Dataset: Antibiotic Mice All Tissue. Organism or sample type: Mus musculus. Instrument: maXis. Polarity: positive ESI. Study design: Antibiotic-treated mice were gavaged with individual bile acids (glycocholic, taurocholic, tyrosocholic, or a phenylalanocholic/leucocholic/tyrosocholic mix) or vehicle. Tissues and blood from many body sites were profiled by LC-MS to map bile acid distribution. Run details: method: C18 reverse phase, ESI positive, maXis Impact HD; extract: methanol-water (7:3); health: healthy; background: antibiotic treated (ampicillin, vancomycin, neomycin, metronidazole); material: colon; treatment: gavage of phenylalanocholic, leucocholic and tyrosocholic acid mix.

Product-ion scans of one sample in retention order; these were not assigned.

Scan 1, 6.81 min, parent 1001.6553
104.106:12
184.072:9
438.298:5
480.349:3
483.371:2
496.337:2
522.353:100
523.359:31
524.353:4
544.335:4

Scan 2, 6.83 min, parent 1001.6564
104.107:10
184.073:10
480.347:18
481.345:3
482.357:20
483.358:6
522.354:100
523.358:22
524.354:3
544.331:3

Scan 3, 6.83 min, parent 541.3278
104.106:58
146.982:6
339.286:6
485.262:100
486.272:5
504.336:2

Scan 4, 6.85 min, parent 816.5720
104.107:27
105.111:4
184.074:9
485.263:38
486.267:13
518.325:5
522.353:4
544.339:100
545.344:28
546.345:3

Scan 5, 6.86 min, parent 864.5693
104.086:8
104.107:35
469.251:6
485.264:47
486.254:5
486.288:6
522.356:10
544.334:100
545.338:45
546.333:11

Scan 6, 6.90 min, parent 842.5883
104.107:40
129.097:5
184.071:10
201.123:5
485.259:32
486.256:11
522.355:6
544.335:100
545.337:38
546.336:7

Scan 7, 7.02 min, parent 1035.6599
104.107:6
184.078:6
506.367:12
507.357:6
508.376:22
509.377:5
510.357:100
511.356:25
512.365:4
526.311:4

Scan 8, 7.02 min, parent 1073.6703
104.109:5
184.073:5
510.352:6
526.314:10
548.294:77
548.370:100
549.300:16
549.374:37
550.305:8
550.382:9

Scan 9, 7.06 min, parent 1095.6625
106.051:25
260.051:13
341.303:70
342.311:11
421.273:33
508.302:27
509.307:11
526.311:100
527.314:16
570.353:32

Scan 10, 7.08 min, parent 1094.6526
106.050:14
341.303:52
342.313:18
421.269:29
422.277:13
508.303:10
526.314:100
527.319:14
570.347:25
571.351:12

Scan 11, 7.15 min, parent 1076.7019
310.314:6
313.167:7
341.309:64
342.305:8
464.315:29
482.235:6
482.326:100
483.335:26
484.332:6
504.303:6

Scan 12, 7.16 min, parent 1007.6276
341.303:30
342.280:6
464.316:13
482.250:11
482.325:100
483.333:39
484.324:8
522.354:13
526.293:16
527.321:8

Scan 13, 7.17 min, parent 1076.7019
313.160:10
341.308:22
422.272:5
464.312:17
465.321:5
482.327:100
483.325:22
484.330:5
496.337:5
765.872:5

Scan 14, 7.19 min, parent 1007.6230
184.073:50
341.307:34
464.317:29
482.327:100
483.330:28
504.312:13
522.359:13
524.366:49
525.367:11
526.286:44

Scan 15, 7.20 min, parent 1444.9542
341.304:3
464.312:4
482.322:100
483.325:21
484.323:3
963.566:2
963.651:17
964.633:9
965.672:3

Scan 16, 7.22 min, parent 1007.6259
184.073:100
341.304:19
464.310:20
482.321:76
483.321:14
504.300:11
524.371:95
525.363:35
526.287:25
527.286:8

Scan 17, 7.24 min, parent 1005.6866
184.073:98
185.074:7
341.301:15
482.320:12
483.320:4
504.302:7
524.369:100
525.372:27
526.277:7
526.375:7

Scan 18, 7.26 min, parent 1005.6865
184.073:59
185.074:10
186.076:6
341.303:12
464.308:6
482.331:16
522.347:5
524.371:100
525.380:20
526.286:8

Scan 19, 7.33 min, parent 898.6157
104.108:20
487.279:25
488.288:5
546.353:100
547.289:2
547.355:30
548.360:3

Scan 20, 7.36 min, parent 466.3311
84.078:7
85.031:11
104.106:7
155.008:11
184.070:19
294.248:10
294.317:100
295.319:26
312.323:23
392.290:16

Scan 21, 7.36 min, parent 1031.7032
104.104:4
184.077:11
213.134:2
487.280:5
524.293:4
524.373:100
525.374:25
526.383:4
546.349:19
547.370:4

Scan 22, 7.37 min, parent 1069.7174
104.110:25
311.253:5
524.378:35
525.363:4
546.352:100
547.358:36
549.321:5
784.587:5
806.025:5
1069.725:54

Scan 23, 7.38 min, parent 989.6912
104.106:9
184.072:16
466.334:2
506.355:3
524.369:100
525.372:31
526.381:5
546.346:8
547.352:5
548.346:3

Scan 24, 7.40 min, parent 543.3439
86.097:2
104.107:54
146.982:5
341.304:3
487.172:3
487.278:100
488.287:8

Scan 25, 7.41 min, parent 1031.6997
104.107:17
487.287:8
510.353:6
524.275:6
524.310:6
524.370:100
525.374:23
526.370:7
546.353:62
547.346:16

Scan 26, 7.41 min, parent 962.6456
104.105:13
155.011:4
184.073:33
496.330:5
506.352:5
524.368:100
525.381:21
526.373:5
546.344:9
547.377:5

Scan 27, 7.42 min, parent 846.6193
104.106:23
146.980:3
184.071:3
487.279:28
488.282:5
524.279:2
546.277:3
546.350:100
547.353:38
548.358:6

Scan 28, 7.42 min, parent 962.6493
104.108:13
184.075:11
401.260:3
487.287:5
496.335:5
518.289:3
524.369:100
525.375:24
526.372:6
546.359:6

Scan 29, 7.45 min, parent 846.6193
104.107:23
184.074:6
313.264:6
375.253:11
487.284:33
488.285:11
546.356:100
547.356:22
548.360:9
585.265:6

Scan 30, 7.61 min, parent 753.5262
184.073:26
351.257:5
425.197:3
425.267:100
426.270:29
427.273:9

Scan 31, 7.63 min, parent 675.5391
95.086:7
109.100:6
184.070:11
243.210:5
261.217:14
279.228:47
280.235:10
297.243:9
321.241:7
351.250:100

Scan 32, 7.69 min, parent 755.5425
184.072:7
377.266:24
378.270:6
401.266:100
402.269:25
403.271:4

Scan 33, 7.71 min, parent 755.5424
184.074:8
377.267:22
378.273:5
401.266:100
402.271:26
403.273:4

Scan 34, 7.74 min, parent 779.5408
169.028:3
184.073:12
401.266:100
402.269:22
403.272:3

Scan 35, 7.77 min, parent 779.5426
169.024:4
184.073:31
185.077:3
377.269:3
401.265:100
402.268:32
403.276:4
427.278:6

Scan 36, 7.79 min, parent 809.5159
184.072:100
185.076:5
337.272:3
377.265:10
431.253:11
432.252:2
453.234:6
457.269:6
459.283:4
806.567:4

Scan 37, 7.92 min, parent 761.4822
184.073:100
185.078:10
377.265:14
378.271:10
379.269:2
403.280:18
404.284:7
664.434:2
761.486:29

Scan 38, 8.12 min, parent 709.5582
184.073:4
185.076:3
351.233:5
353.266:86
354.268:16
377.265:32
378.272:11
379.281:100
380.284:26
381.287:4

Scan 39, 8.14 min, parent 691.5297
84.084:7
124.997:5
164.020:5
184.073:100
185.077:7
279.229:9
335.255:7
363.294:12
514.381:6
689.472:5

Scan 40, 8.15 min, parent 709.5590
353.266:100
354.269:21
355.271:3
377.267:5
379.281:81
380.284:17
381.287:3

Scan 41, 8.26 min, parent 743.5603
184.025:3
184.073:100
185.076:4
265.258:3
339.287:4
385.190:3
385.271:18
386.238:3
386.273:4
743.567:14

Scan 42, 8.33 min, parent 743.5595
116.069:4
120.082:5
184.047:8
184.073:100
185.077:7
233.167:5
263.135:14
385.270:14
461.366:8
743.564:25

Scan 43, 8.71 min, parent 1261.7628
168.064:4
186.077:10
204.088:26
205.089:4
306.285:4
366.140:100
367.143:29
368.141:4
572.528:4
1228.627:3

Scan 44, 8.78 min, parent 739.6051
146.981:7
184.074:44
185.074:5
306.280:10
377.280:4
379.285:30
380.286:9
381.298:100
382.305:16
683.489:4

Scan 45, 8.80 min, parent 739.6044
146.979:13
184.072:97
185.070:16
306.275:14
307.280:10
379.280:59
380.286:15
381.298:100
382.300:25
383.312:12

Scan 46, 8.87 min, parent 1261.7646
126.055:9
204.085:21
366.142:100
367.139:13
536.503:5
615.419:6

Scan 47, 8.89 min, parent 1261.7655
186.078:16
204.088:32
339.294:5
366.142:100
367.142:18
527.011:7
529.189:5
1258.778:5

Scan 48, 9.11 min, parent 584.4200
106.078:11
145.102:10
159.118:11
221.156:12
227.114:11
269.106:11
271.147:10
286.133:17
299.138:100
300.142:28

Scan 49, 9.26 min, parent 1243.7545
186.077:6
204.090:17
366.139:100
367.137:17
536.508:7
637.111:5

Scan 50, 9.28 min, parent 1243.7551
138.061:4
184.075:4
186.085:6
204.087:17
366.140:100
367.144:28
368.145:4
528.182:6
536.493:6
802.575:5

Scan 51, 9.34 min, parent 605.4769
82.071:6
97.100:6
218.117:7
307.225:50
308.222:10
321.122:9
321.241:25
322.248:10
536.494:6
605.473:100

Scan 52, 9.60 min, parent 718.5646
107.085:9
125.001:9
175.135:11
177.146:6
184.072:100
185.077:9
203.121:6
233.174:12
262.252:6
282.271:7

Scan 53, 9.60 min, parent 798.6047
86.096:13
103.056:6
132.103:12
157.118:6
184.072:100
185.076:8
205.158:7
358.317:6
655.568:7
754.538:6

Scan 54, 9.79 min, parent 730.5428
184.072:100
264.260:9
265.253:5
272.260:11
282.276:28
300.287:31
518.484:7
536.501:12
554.510:57
572.531:21

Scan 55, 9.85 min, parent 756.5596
86.098:3
97.048:2
104.107:2
184.074:100
185.073:7
189.113:3
257.138:3
502.331:3
756.561:88

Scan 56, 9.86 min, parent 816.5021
177.116:6
184.072:100
201.166:7
208.003:14
380.192:7
389.252:10
629.555:6
756.550:11
757.571:8
758.533:12

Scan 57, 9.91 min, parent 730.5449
133.084:8
184.075:100
264.268:9
282.277:21
300.286:14
536.513:12
554.446:8
554.512:34
572.431:8
572.523:20

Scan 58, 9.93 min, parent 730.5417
118.092:5
153.129:5
184.073:100
185.083:6
264.273:20
282.279:23
355.155:6
536.506:17
554.507:23
572.527:10

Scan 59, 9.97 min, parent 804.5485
146.982:10
147.122:5
184.074:100
185.075:12
189.142:5
203.123:5
283.986:8
299.141:12
621.478:5
804.553:7

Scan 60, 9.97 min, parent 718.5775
99.083:5
175.134:11
184.073:100
264.264:11
279.234:8
281.265:6
291.219:8
312.202:6
536.502:7
538.513:9

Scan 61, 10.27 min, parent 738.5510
117.092:22
157.124:12
175.131:12
184.072:33
185.079:14
233.177:21
313.275:14
505.347:12
599.514:12
738.553:100

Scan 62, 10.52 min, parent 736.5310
108.090:7
115.078:18
117.090:22
146.065:7
175.136:9
184.073:100
185.077:12
203.188:8
546.381:7
679.497:7

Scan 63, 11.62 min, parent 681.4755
439.206:21
495.268:39
496.259:26
551.331:51
552.322:16
607.389:73
608.392:25
613.484:100
614.476:37
663.459:35

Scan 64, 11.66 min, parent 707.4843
175.137:6
184.075:9
303.226:9
551.331:12
607.367:10
607.404:10
639.498:100
640.495:33
641.533:7
664.457:6

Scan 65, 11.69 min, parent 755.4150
95.067:7
199.112:6
233.174:5
260.950:5
311.160:5
639.407:6
639.492:100
640.499:31
641.492:17
685.400:6

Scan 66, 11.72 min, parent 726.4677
685.440:100
686.442:48
687.441:11
726.461:2

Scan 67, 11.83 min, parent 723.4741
90.065:6
133.083:6
258.947:6
542.491:10
665.522:16
666.474:7
666.520:12
685.435:100
685.504:9
686.443:20

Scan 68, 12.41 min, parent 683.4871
175.133:19
389.254:35
438.297:17
447.290:27
505.331:40
563.384:16
564.384:18
615.495:100
616.497:57
679.462:29

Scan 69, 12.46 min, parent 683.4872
117.091:17
157.120:25
233.175:24
273.185:15
389.249:16
447.295:24
505.339:17
615.499:100
616.498:43
617.508:18
